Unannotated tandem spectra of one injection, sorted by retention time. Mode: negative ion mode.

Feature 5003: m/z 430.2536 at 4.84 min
{73.0429, 500}, {124.0056, 999}, {127.0490, 500}, {144.0802, 500}, {145.0586, 750}, {243.1736, 500}, {342.2231, 750}, {367.1046, 750}, {370.2427, 750}, {386.2137, 999}

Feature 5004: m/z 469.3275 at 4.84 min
{112.0179, 200}, {116.0697, 999}, {124.0056, 799}, {126.0042, 400}, {143.0313, 200}, {206.0128, 200}, {342.2387, 599}, {352.2234, 400}, {389.0885, 400}, {452.2828, 799}

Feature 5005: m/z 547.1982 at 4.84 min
{124.0041, 23}, {307.0879, 35}, {367.1046, 999}, {469.2927, 25}

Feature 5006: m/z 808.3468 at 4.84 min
{79.9600, 200}, {113.0226, 86}, {124.0072, 744}, {169.0324, 86}, {177.0343, 86}, {367.1046, 999}, {484.2914, 100}, {547.2169, 100}, {632.2678, 100}, {683.2681, 100}

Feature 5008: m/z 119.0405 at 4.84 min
{59.0160, 999}

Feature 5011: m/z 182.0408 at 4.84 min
{41.9980, 999}, {69.0106, 250}, {79.9563, 105}, {84.0254, 70}, {96.0202, 141}, {111.0295, 70}, {112.0134, 70}, {124.0072, 176}, {137.9957, 35}, {139.0228, 35}

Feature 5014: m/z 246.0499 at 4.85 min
{46.9952, 333}, {59.0203, 333}, {78.9254, 333}, {79.9588, 666}, {112.0075, 999}, {113.0196, 333}, {127.0316, 333}, {139.0145, 666}, {154.0439, 666}, {237.0763, 333}

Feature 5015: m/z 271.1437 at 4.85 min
{44.9968, 23}, {72.9925, 202}, {79.9575, 175}, {83.0530, 58}, {91.0048, 35}, {124.0072, 999}, {143.0817, 23}, {144.0651, 23}

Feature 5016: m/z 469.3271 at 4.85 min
{72.9913, 334}, {83.0492, 334}, {116.0697, 502}, {124.0072, 999}, {226.1103, 334}, {289.1324, 334}, {342.2387, 669}, {352.2286, 334}, {389.0719, 502}, {452.2738, 334}

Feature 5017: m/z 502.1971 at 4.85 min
{61.9912, 104}, {79.9563, 104}, {124.0088, 999}, {125.9979, 35}, {247.1077, 35}, {278.1675, 35}, {322.0440, 35}, {353.0863, 35}, {452.2768, 35}, {469.3080, 375}

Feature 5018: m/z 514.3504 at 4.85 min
{61.9890, 999}, {124.0088, 41}, {200.0498, 33}, {367.1046, 197}, {452.3425, 25}

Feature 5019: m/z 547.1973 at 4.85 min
{367.1019, 999}

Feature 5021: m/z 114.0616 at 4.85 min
{44.9987, 999}, {59.0128, 428}, {66.0385, 428}, {68.0208, 428}, {81.9515, 500}, {86.0235, 500}, {96.0465, 428}

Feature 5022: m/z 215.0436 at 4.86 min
{58.0056, 333}, {59.0139, 999}, {70.0289, 333}, {71.0119, 333}, {101.0219, 333}, {111.0829, 666}, {114.0589, 666}, {153.1280, 333}, {155.0293, 333}, {173.0890, 333}

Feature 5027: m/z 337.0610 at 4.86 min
{41.9989, 40}, {59.0128, 58}, {78.9580, 428}, {79.9576, 65}, {111.0207, 810}, {113.0197, 32}, {124.0073, 999}, {152.9941, 272}, {164.0383, 40}, {164.9936, 54}

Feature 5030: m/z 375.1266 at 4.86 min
{79.9576, 215}, {113.0242, 165}, {124.0057, 999}, {127.0207, 52}, {145.0266, 106}, {157.0287, 87}, {187.0409, 227}, {247.0571, 180}, {307.0833, 170}, {367.1023, 883}

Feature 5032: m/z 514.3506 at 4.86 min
{45.9930, 26}, {61.9868, 999}, {200.0500, 26}, {210.0404, 47}, {367.1050, 210}, {446.1297, 26}, {452.3310, 35}

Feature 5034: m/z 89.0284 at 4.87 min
{41.0112, 999}

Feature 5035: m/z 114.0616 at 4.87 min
{41.9989, 250}, {44.9968, 250}, {56.0246, 214}, {66.0373, 250}, {68.0486, 214}, {71.0119, 214}, {81.9528, 250}, {86.0248, 999}, {112.0388, 250}

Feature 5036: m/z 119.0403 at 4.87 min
{59.0139, 999}

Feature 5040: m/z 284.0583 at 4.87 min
{79.9551, 401}, {80.9635, 424}, {108.9970, 206}, {124.0104, 607}, {136.0056, 859}, {138.0206, 999}, {162.0250, 206}, {182.0071, 476}, {206.0110, 124}, {224.0149, 355}

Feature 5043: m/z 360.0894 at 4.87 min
{59.0139, 49}, {78.9580, 326}, {89.0236, 80}, {107.0341, 46}, {110.9852, 426}, {134.0476, 999}, {152.9958, 149}, {163.0391, 108}, {164.9990, 38}, {180.0633, 470}

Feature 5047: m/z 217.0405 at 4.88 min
{59.0161, 999}, {61.9902, 36}, {69.0364, 42}, {71.0155, 42}, {87.0105, 42}, {111.0578, 42}, {112.9899, 42}, {129.0226, 42}, {156.9865, 42}, {157.1221, 84}

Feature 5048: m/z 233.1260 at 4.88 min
{41.9980, 428}, {57.0336, 428}, {58.0303, 428}, {59.0128, 999}, {73.0286, 500}, {74.0228, 999}, {127.0841, 500}, {136.9431, 500}, {154.9559, 500}, {159.0694, 999}

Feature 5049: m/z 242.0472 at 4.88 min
{61.9891, 999}

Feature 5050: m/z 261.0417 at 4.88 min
{59.0172, 34}, {61.9902, 431}, {71.0191, 34}, {74.0264, 34}, {79.9614, 34}, {80.9155, 240}, {96.9576, 999}, {101.0234, 50}, {119.0349, 50}, {181.0699, 50}

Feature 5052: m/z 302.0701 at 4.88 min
{61.9902, 500}, {79.9551, 500}, {109.0015, 500}, {124.0043, 749}, {136.0040, 500}, {138.0273, 749}, {182.0110, 999}, {224.0235, 500}, {242.2217, 500}, {284.0370, 500}

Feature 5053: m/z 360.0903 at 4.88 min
{78.9580, 137}, {110.9852, 212}, {134.0461, 999}, {152.9959, 77}, {164.9955, 36}, {180.0634, 120}

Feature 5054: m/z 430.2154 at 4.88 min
{128.0332, 946}, {134.0493, 999}, {158.0943, 576}, {180.0653, 276}, {198.0852, 207}, {199.0754, 207}, {215.1177, 207}, {216.0999, 207}, {225.1333, 276}, {360.0739, 207}

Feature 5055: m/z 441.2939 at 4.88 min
{61.9902, 333}, {71.0144, 999}, {88.0399, 666}, {111.0208, 999}, {124.0121, 999}, {260.0551, 666}, {316.0304, 666}, {333.2210, 999}, {351.2435, 666}, {369.2570, 666}

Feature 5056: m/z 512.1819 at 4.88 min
{80.9636, 52}, {100.0413, 104}, {113.0243, 104}, {124.0058, 104}, {125.0204, 104}, {182.9925, 156}, {266.0380, 104}, {284.0465, 999}, {441.2724, 156}, {452.3313, 208}

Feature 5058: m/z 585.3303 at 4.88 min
{122.9689, 333}, {124.0043, 999}, {337.0465, 666}, {355.1469, 333}, {372.1847, 333}, {380.1350, 333}, {469.2021, 333}, {486.2238, 333}, {530.2763, 333}, {549.2381, 666}

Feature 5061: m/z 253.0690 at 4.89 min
{45.0044, 24}, {59.0204, 24}, {61.9957, 21}, {72.9914, 999}, {78.9555, 21}, {81.0331, 21}, {87.0472, 21}, {89.0223, 21}, {94.0313, 48}, {209.1473, 24}

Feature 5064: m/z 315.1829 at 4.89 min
{42.0008, 90}, {59.0161, 90}, {61.9902, 90}, {80.9610, 90}, {83.0506, 180}, {88.0439, 90}, {113.0392, 90}, {145.0605, 180}, {223.0339, 271}, {255.2325, 999}

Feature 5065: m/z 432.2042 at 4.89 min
{61.9868, 999}, {114.0545, 40}, {124.0058, 80}, {128.0364, 80}, {143.0433, 80}, {254.0798, 80}, {255.2370, 120}, {272.0889, 80}, {306.0697, 80}, {386.8802, 80}

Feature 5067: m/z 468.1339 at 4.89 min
{61.9902, 666}, {111.0178, 666}, {112.0255, 666}, {124.0089, 666}, {198.0674, 333}, {211.9982, 333}, {217.0078, 666}, {258.0985, 333}, {441.2606, 999}, {450.3131, 666}

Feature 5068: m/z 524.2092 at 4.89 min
{61.9880, 999}, {124.0089, 527}, {134.0461, 176}, {144.0619, 176}, {174.0388, 176}, {221.9816, 176}, {272.0448, 176}, {287.1219, 527}, {360.0739, 176}, {524.2131, 351}

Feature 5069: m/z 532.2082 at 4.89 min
{61.9891, 36}, {78.9206, 36}, {79.9627, 36}, {122.9689, 36}, {124.0058, 999}, {126.0044, 107}, {306.0845, 36}, {334.1015, 36}, {389.0642, 71}, {469.3056, 107}

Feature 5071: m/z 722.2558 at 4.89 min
{105.0213, 171}, {124.0058, 200}, {126.0028, 171}, {176.9523, 171}, {195.0432, 171}, {201.0870, 171}, {216.0462, 171}, {287.1100, 200}, {337.0388, 200}, {360.0686, 999}

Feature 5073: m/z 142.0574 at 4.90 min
{44.0125, 856}, {57.9768, 856}, {59.0150, 856}, {60.0244, 999}, {68.0162, 999}, {70.0290, 856}, {96.0452, 856}

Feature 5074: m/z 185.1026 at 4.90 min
{57.9757, 999}, {59.0118, 856}, {69.0341, 856}, {96.0231, 856}, {109.0176, 999}, {114.0590, 999}, {169.0126, 856}

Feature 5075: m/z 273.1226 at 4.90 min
{41.0067, 129}, {41.9990, 129}, {59.0129, 999}, {83.0532, 129}, {98.0219, 645}, {125.0644, 129}, {126.0107, 129}, {183.1124, 258}, {194.0847, 387}, {227.1029, 258}

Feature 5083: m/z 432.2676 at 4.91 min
{59.0139, 34}, {61.9891, 999}, {67.0289, 34}, {128.0365, 34}, {153.0725, 34}, {158.0961, 34}, {198.0833, 34}, {352.2399, 68}, {370.2408, 68}, {430.1902, 68}

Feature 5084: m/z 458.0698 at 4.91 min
{61.9880, 141}, {80.9636, 121}, {100.0118, 121}, {110.9868, 282}, {114.0605, 121}, {124.0074, 706}, {134.0461, 565}, {157.9954, 141}, {200.0363, 141}, {360.0634, 999}

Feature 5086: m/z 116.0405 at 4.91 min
{41.9990, 999}, {59.0150, 109}, {72.0496, 127}, {98.0205, 254}

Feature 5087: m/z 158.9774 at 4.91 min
{59.0139, 999}, {60.9918, 275}

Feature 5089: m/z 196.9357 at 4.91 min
{41.9971, 121}, {59.0118, 999}, {76.9678, 121}, {78.9655, 61}, {84.0204, 61}, {94.9794, 121}, {114.0560, 61}, {119.0165, 121}, {178.9752, 61}, {180.0069, 61}

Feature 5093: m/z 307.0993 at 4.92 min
{71.0144, 333}, {83.0122, 666}, {85.0087, 333}, {113.0228, 333}, {124.0012, 333}, {126.9036, 333}, {147.0681, 666}, {157.0271, 666}, {187.0468, 999}, {217.0555, 666}

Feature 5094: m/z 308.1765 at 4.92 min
{112.0404, 250}, {114.0560, 999}, {116.0109, 250}, {127.0208, 250}, {128.0333, 250}, {136.0565, 250}, {137.1093, 250}, {165.0660, 749}, {193.0992, 999}, {200.0582, 250}

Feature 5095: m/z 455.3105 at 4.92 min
{59.0129, 999}, {83.0468, 333}, {102.0543, 999}, {126.0549, 666}, {142.0534, 666}, {156.9989, 666}, {328.2198, 999}, {352.2188, 666}, {437.3022, 666}, {438.2549, 666}

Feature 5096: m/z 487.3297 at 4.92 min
{169.9860, 999}, {186.1235, 333}, {200.0721, 666}, {372.1333, 333}, {389.0699, 333}, {443.2231, 333}, {451.3427, 333}, {452.2388, 333}, {455.2862, 999}, {469.2936, 666}

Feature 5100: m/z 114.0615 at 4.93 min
{41.9990, 856}, {43.0031, 999}, {44.9997, 856}, {72.0091, 856}, {112.0449, 856}

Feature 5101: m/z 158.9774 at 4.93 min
{59.0129, 999}, {60.9929, 263}

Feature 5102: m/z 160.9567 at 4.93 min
{59.0140, 131}, {60.9918, 999}, {72.9698, 93}

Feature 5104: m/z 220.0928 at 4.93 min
{59.0129, 333}, {74.0264, 999}, {98.0247, 666}, {100.0413, 333}, {106.9819, 666}, {116.0336, 666}, {136.0008, 333}, {153.1212, 333}, {197.1213, 666}, {205.1126, 333}

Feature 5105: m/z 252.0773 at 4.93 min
{41.9972, 428}, {70.0290, 428}, {72.0103, 500}, {79.9602, 999}, {106.9848, 999}, {114.0501, 500}, {117.0622, 500}, {124.0122, 500}, {127.0541, 500}, {135.0127, 500}

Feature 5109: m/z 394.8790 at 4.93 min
{59.0150, 999}, {114.9809, 71}, {124.0090, 71}, {156.9972, 142}, {158.9950, 71}, {197.1115, 71}, {198.9050, 71}, {215.1075, 142}, {234.8728, 71}, {330.9804, 142}

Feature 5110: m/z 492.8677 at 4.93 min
{59.0129, 536}, {114.9824, 54}, {156.9919, 999}, {196.9241, 54}, {252.8897, 326}, {270.8457, 54}, {294.9012, 162}, {296.8568, 54}, {350.8645, 162}, {351.0594, 54}

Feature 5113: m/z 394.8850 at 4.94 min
{59.0140, 999}, {114.9794, 45}, {156.9902, 253}, {158.9897, 45}, {196.9221, 45}, {198.8951, 45}, {201.0433, 45}, {215.1096, 45}, {238.8588, 45}, {252.8294, 45}

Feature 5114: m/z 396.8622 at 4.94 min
{59.0129, 179}, {98.9452, 31}, {114.9809, 31}, {116.9558, 31}, {156.9919, 62}, {158.9844, 31}, {201.0294, 144}, {236.8627, 999}, {254.8624, 31}

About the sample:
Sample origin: Haliotis discus hannai
Mass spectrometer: ABI Sciex 5600 TripleTOF
Run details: treatment: 31 °C acute heat for 3 hours; method: negative ion mode, HILIC; acclimation: 30 °C for 62 days; material: hepatopancreas; heat exposure: group H exposure to 31°C for 3hours; chromatography: HILIC; Acquity UPLC BEH Amide (100 x 2.1mm, 1.7µm)
Study: Metabolomics Adaptation of Juvenile Pacific Abalone Haliotis discus hannai to Heat Stress
